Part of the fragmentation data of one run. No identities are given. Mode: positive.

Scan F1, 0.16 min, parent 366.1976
84.081,16|88.113,388|102.092,11|125.107,15|139.014,46|149.023,15|155.086,12|181.061,33|201.046,119|212.136,11|218.025,11|223.107,43|237.097,12|240.142,17|257.214,12|263.024,14|264.136,15|264.176,15|265.129,14|278.209,12|279.092,999|279.185,60|282.181,85|283.175,27|283.206,36|293.204,13|305.945,13|306.074,16|306.181,15|307.222,16|324.161,14|324.192,42|331.260,41|349.250,14|349.300,90|366.199,359

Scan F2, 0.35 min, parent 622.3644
112.896,870|114.893,521|136.940,241|166.949,111|218.942,124|244.784,96|260.929,151|262.927,118|268.830,585|270.828,442|276.900,292|278.899,419|292.877,733|294.874,859|300.948,210|302.745,98|302.946,100|318.719,120|322.714,105|426.762,318|442.736,310|442.906,260|450.805,103|458.677,93|458.875,357|466.744,106|466.775,128|482.724,209|490.798,131|514.571,106|516.563,90|522.742,91|524.740,999|524.903,326|540.724,137|540.878,380

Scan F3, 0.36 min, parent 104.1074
58.066,176|59.073,18|60.081,293|104.104,999

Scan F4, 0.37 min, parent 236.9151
96.922,88|136.940,495|138.938,999|236.915,352

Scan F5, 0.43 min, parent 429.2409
119.090,17|133.061,10|136.942,14|136.982,9|160.902,16|166.950,62|195.142,8|207.090,40|218.941,18|218.979,21|249.020,12|249.051,22|279.036,19|284.997,9|302.978,20|325.105,19|330.959,55|331.011,19|331.067,35|331.133,19|331.207,53|346.145,10|346.980,22|347.069,11|347.102,14|359.039,15|368.999,107|384.982,10|385.072,8|392.954,10|394.189,18|401.215,10|411.322,18|412.193,11|412.277,31|429.240,999

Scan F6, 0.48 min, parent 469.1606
261.117,12|275.073,8|332.132,9|332.155,22|371.104,7|388.186,7|396.104,40|406.947,7|409.161,198|410.175,20|416.305,21|434.161,15|434.312,25|451.174,8|451.326,10|452.166,205|452.322,16|452.342,10|469.157,999

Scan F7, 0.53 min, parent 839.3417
425.135,414|453.166,999|839.336,114

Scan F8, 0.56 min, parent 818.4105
105.070,14|119.085,106|135.080,27|267.123,24|281.138,65|295.118,17|387.181,288|397.203,16|404.208,177|415.212,999|432.239,495|818.414,248

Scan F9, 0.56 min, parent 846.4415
119.085,142|133.065,11|135.080,67|147.065,12|277.108,10|281.139,154|295.119,54|397.203,58|413.895,17|415.211,999|432.238,528|846.442,170

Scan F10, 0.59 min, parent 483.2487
69.046,302|119.086,127|129.051,6|133.068,7|135.082,21|263.199,6|269.218,5|281.131,9|281.148,6|283.174,10|363.180,6|401.329,8|413.884,6|415.209,301|419.341,20|422.227,13|423.219,16|423.239,6|423.265,8|423.276,8|430.324,21|430.351,8|447.352,22|448.194,8|448.328,11|448.351,15|448.364,14|465.308,7|465.353,9|466.186,20|466.320,8|466.366,13|483.251,999

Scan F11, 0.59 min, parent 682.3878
119.085,141|135.082,28|251.183,49|268.152,40|268.189,132|268.226,78|268.276,17|281.136,69|295.124,24|415.211,999|432.238,545|437.194,87|438.198,128|453.168,68|454.162,55|455.156,10|455.178,14

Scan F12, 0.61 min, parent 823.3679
409.161,225|437.193,999|453.168,27|823.364,342

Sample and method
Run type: pooled QC
Method: reversed-phase LC-MS, positive mode, QTOF
Project: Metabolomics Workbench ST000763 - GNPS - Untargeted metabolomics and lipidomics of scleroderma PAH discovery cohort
